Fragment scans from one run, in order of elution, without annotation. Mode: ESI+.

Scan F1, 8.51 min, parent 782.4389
103.0757 999
225.0427 310
147.1015 230
147.0471 114
89.0602 94
91.0578 62
237.0789 61
226.0429 50
782.4386 50
104.0790 46
133.0858 46
227.0223 46
191.0733 43
87.0446 40
95.0163 38
115.0756 36
249.0792 35
117.0913 33
255.0898 30
295.1033 30
159.1015 29
207.0865 29

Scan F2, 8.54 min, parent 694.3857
103.0757 999
147.1014 260
225.0427 250
237.0789 106
147.0471 91
89.0602 57
226.0432 51
694.3859 49
255.0894 47
104.0789 47
91.0579 43
191.0731 42
207.0866 42
249.0791 37
227.0217 36
251.1124 35
115.0755 34
181.0711 34
133.0860 33
159.1015 32
281.1051 32
95.0163 29

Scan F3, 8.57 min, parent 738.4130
103.0757 999
225.0427 273
147.1015 226
147.0471 110
237.0788 77
89.0602 73
91.0578 54
226.0430 53
104.0790 53
738.4105 51
255.0895 39
191.0732 39
115.0755 37
133.0859 36
227.0219 36
87.0445 35
95.0163 32
207.0865 31
159.1015 31
249.0790 30
117.0911 27
313.1130 26

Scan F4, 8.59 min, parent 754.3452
355.0695 999
103.0757 601
285.0093 494
91.0578 473
356.0700 377
147.1014 153
373.0800 146
357.0677 128
286.0094 116
89.0602 104
268.9779 83
303.0197 76
309.2783 73
133.0859 60
374.0806 55
287.0079 41
147.0470 33
754.3517 32
104.0790 29
95.0163 27
304.0201 25
269.9779 23

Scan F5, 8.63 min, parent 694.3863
103.0757 999
147.1015 259
225.0427 250
237.0789 109
147.0471 94
91.0579 63
89.0601 57
694.3854 54
226.0431 48
104.0790 45
207.0866 45
255.0897 41
191.0732 40
227.0221 39
159.1015 37
281.1051 34
115.0756 34
249.0789 33
251.1124 32
181.0710 31
133.0859 31
195.0504 28

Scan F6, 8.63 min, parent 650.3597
103.0757 999
147.1014 253
225.0426 192
237.0788 123
207.0865 72
255.0896 53
281.1053 50
104.0790 49
251.1125 46
89.0602 44
181.0708 42
226.0431 37
147.0471 37
650.3594 35
91.0578 34
115.0755 32
133.0858 31
249.0790 29
159.1015 29
191.0730 28
227.0217 28
238.0796 28

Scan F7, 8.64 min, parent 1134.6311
103.0757 999
147.1015 269
299.0611 101
147.0472 62
237.0789 52
181.0709 49
207.0867 49
89.0602 46
104.0803 46
225.0465 42
87.0445 34
95.0163 32
167.0553 32
251.1125 32
191.0731 30
159.1016 27
115.0756 26
300.0616 25
133.0860 24
255.0905 24
117.0914 22
325.0778 21

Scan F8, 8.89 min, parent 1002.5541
103.0757 999
147.1014 205
299.0614 119
89.0602 70
147.0472 55
104.0802 53
95.0174 46
225.0427 43
133.0860 39
300.0623 37
181.0711 35
87.0445 33
167.0553 32
237.0831 27
91.0578 26
385.1161 24
207.0864 23
195.0504 21
115.0769 19
117.0927 19
227.0217 19
191.0731 18

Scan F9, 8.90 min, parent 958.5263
103.0757 999
147.1014 245
299.0614 107
104.0802 51
89.0602 49
147.0472 46
207.0867 43
237.0789 43
225.0426 42
181.0709 40
95.0163 33
167.0552 30
300.0616 26
133.0876 26
87.0445 23
191.0732 22
255.0898 22
91.0578 21
148.1048 20
251.1168 20
115.0769 18
447.3464 17

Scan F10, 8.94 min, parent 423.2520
359.2090 999
189.0057 775
174.9902 661
377.2195 616
173.0106 479
177.0081 451
361.2044 318
341.1985 305
203.0210 293
116.9735 279
360.2115 269
158.9950 249
103.0757 241
395.2301 221
187.0290 221
191.0038 201
116.9860 196
378.2224 194
185.0107 189
379.2151 189
191.0239 185
145.0158 184

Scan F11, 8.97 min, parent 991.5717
103.0757 999
991.5863 409
147.1015 198
89.0601 98
133.0859 67
95.0163 62
104.0790 56
225.0425 49
87.0444 49
147.0469 49
813.4378 43
91.0576 40
155.0697 33
639.4099 32
299.0625 30
117.0911 28
285.0107 26
359.0294 25
418.9957 24
191.0737 23
167.0553 21
447.3483 20

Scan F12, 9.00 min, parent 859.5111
103.0757 999
859.5074 721
147.1014 225
89.0602 116
147.0471 92
95.0163 82
133.0860 73
104.0789 54
681.3688 53
348.1808 50
225.0430 48
87.0446 43
91.0579 41
507.3307 41
299.0619 36
117.0912 29
406.1844 29
447.3444 28
682.3739 26
191.0735 25
167.0554 24
145.0680 24

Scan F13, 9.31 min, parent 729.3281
729.3334 999
103.0757 423
147.1015 98
89.0602 66
147.0470 49
133.0860 39
95.0163 37
104.0790 24
309.2783 24
225.0428 23
145.0679 21
91.0579 21
299.0612 20
87.0446 20
285.0098 14
167.0559 14
191.0733 12
115.0754 12
177.1116 11
195.0513 11
359.0295 11
117.0915 10

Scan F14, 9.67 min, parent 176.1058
135.0791 999
176.1057 641
134.0713 550
82.0531 346
95.0608 225
94.0530 161
136.0857 108
108.0685 92
93.0452 87
153.0895 84
161.0820 81
120.0557 66
122.0714 55
136.0741 49
83.0610 44
149.0823 43
137.0821 41
110.0716 40
148.0867 37
97.0765 34
108.0564 31
109.0768 31

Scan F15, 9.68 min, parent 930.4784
103.0757 999
147.1014 242
239.0947 166
299.0611 101
147.0471 95
89.0602 88
167.0553 76
91.0578 64
95.0173 48
104.0790 46
191.0733 44
87.0445 43
133.0858 42
225.0426 42
237.0788 37
115.0755 35
117.0911 34
195.0505 32
221.0875 31
285.0095 30
930.4741 29
300.0617 28

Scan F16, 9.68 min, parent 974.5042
103.0757 999
147.1014 268
239.0946 170
299.0613 100
89.0601 93
147.0471 82
167.0553 81
91.0578 58
133.0859 56
95.0163 51
225.0463 44
87.0445 42
117.0912 40
104.0802 39
191.0760 36
159.1015 35
115.0769 34
195.0502 32
221.0878 29
240.0990 28
974.5131 26
237.0791 26

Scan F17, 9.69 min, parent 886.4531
103.0757 999
147.1014 246
239.0947 125
147.0471 96
299.0613 79
89.0602 68
167.0553 61
104.0790 48
95.0173 47
91.0579 44
191.0731 39
87.0445 37
237.0787 36
133.0858 36
225.0462 35
115.0757 28
221.0876 27
195.0501 27
886.4493 27
117.0925 26
159.1015 24
285.0092 24

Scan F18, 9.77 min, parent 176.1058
135.0791 999
176.1057 653
134.0713 576
82.0531 403
95.0608 264
94.0530 185
136.0857 124
108.0685 117
161.0820 103
93.0452 91
120.0557 83
153.0895 71
122.0714 62
136.0740 50
110.0716 48
137.0822 48
149.0822 48
83.0610 47
97.0764 41
81.0453 35
148.0866 35
96.0690 34

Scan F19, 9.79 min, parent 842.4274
103.0757 999
147.1035 226
89.0602 102
239.0952 91
147.0472 88
299.0614 68
95.0173 62
225.0426 60
133.0860 60
91.0580 57
104.0802 54
167.0553 50
191.0733 40
237.0830 39
309.2783 34
117.0926 31
87.0455 30
115.0756 28
181.0712 26
207.0898 25
145.0699 25
285.0139 24

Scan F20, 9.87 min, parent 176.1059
135.0791 999
176.1056 645
134.0713 491
82.0531 330
95.0608 181
94.0530 164
108.0685 97
161.0820 82
136.0839 80
153.0895 73
93.0452 67
120.0558 61
83.0609 32
122.0714 31
137.0821 27
136.0740 26
96.0690 26
109.0399 25
110.0716 25
148.0869 25
149.0821 24
109.0769 20

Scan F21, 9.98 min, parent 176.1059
135.0791 999
176.1057 592
134.0712 564
82.0531 311
95.0608 217
94.0530 172
136.0857 117
108.0684 97
161.0820 89
93.0451 81
153.0895 74
120.0557 68
122.0714 57
136.0741 53
110.0715 44
137.0821 44
83.0609 44
149.0821 42
97.0765 36
108.0564 33
109.0767 33
107.0608 29

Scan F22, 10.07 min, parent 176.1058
135.0791 999
176.1057 655
134.0713 546
82.0531 366
95.0608 215
94.0530 177
108.0685 99
161.0820 98
136.0855 94
93.0452 81
153.0895 68
120.0558 61
122.0714 46
136.0741 40
83.0610 39
149.0823 32
137.0822 30
148.0867 30
110.0716 30
109.0399 28
97.0765 28
96.0691 27

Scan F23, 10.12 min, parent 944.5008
103.0757 999
147.1015 199
89.0602 108
147.0471 69
95.0164 64
133.0859 56
299.0622 51
225.0428 50
104.0803 43
91.0579 38
87.0446 35
117.0925 30
359.0278 29
145.0697 27
167.0577 26
195.0533 23
285.0145 20
191.0762 19
177.1147 19
181.0734 18
237.0833 18
165.0601 18

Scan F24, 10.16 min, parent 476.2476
200.2371 999
155.0701 623
433.2064 569
201.2406 237
173.0807 200
434.2093 192
217.1068 119
389.1877 99
111.0458 90
130.1600 26
116.1445 25
129.0561 22
261.1370 21
85.0774 20
207.9395 19
330.6674 17
181.8271 17
79.9475 16

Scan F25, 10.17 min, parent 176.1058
135.0791 999
176.1057 657
134.0713 565
82.0531 366
95.0608 227
94.0530 176
136.0857 118
161.0820 96
108.0685 95
93.0452 82
153.0895 71
120.0558 69
122.0714 55
136.0741 51
83.0610 46
137.0821 44
110.0716 43
149.0823 41
97.0765 37
109.0769 34
107.0607 32
148.0867 32

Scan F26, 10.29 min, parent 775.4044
103.0757 999
147.1035 223
89.0602 115
225.0465 71
95.0163 68
91.0579 65
133.0878 61
147.0471 59
104.0803 59
299.0666 50
167.0575 35
237.0832 34
87.0454 32
195.0535 31
191.0766 28
359.0349 27
285.0146 26
117.0929 25
133.0697 23
300.0670 22
169.0361 21
148.1065 20

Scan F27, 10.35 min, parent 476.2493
200.2372 999
155.0703 894
433.2067 657
173.0808 230
201.2405 208
434.2113 182
217.1069 158
389.1876 110
156.0752 43
111.0452 37
130.1599 26
279.9732 21
147.8771 21

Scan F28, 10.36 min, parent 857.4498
103.0757 999
147.1015 186
89.0602 101
95.0173 82
133.0861 74
147.0472 68
225.0428 63
91.0578 58
299.0609 48
104.0789 45
87.0455 38
167.0557 35
195.0531 27
145.0694 24
117.0923 23
169.0369 22
355.0755 20
447.3536 20
115.0767 18
227.0231 18
285.0127 17
191.0752 16

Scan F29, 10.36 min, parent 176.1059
135.0791 999
176.1058 627
134.0713 569
82.0531 331
95.0608 229
94.0530 176
136.0858 127
108.0685 95
161.0820 87
93.0452 87
153.0895 74
120.0558 71
136.0741 60
122.0714 54
137.0821 45
110.0716 42
149.0821 41
97.0765 39
109.0767 39
83.0609 37
96.0689 35
148.0867 33

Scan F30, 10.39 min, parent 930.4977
103.0757 999
147.1015 197
89.0603 100
147.0472 64
95.0174 64
104.0803 54
133.0859 47
91.0578 45
87.0447 37
225.0465 36
299.0670 35
117.0927 26
145.0696 25
447.3546 23
359.0342 22
191.0760 21
285.0147 20
167.0574 20
237.0826 19
227.0255 18
195.0532 16
148.1066 16

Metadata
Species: Homo sapiens
Mass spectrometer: Q Exactive
Study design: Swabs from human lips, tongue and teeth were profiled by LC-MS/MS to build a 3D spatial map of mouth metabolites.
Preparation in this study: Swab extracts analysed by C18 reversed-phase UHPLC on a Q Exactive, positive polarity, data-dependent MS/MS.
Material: mouth swab
Method: C18 RP-UHPLC, Q Exactive, positive mode
Title: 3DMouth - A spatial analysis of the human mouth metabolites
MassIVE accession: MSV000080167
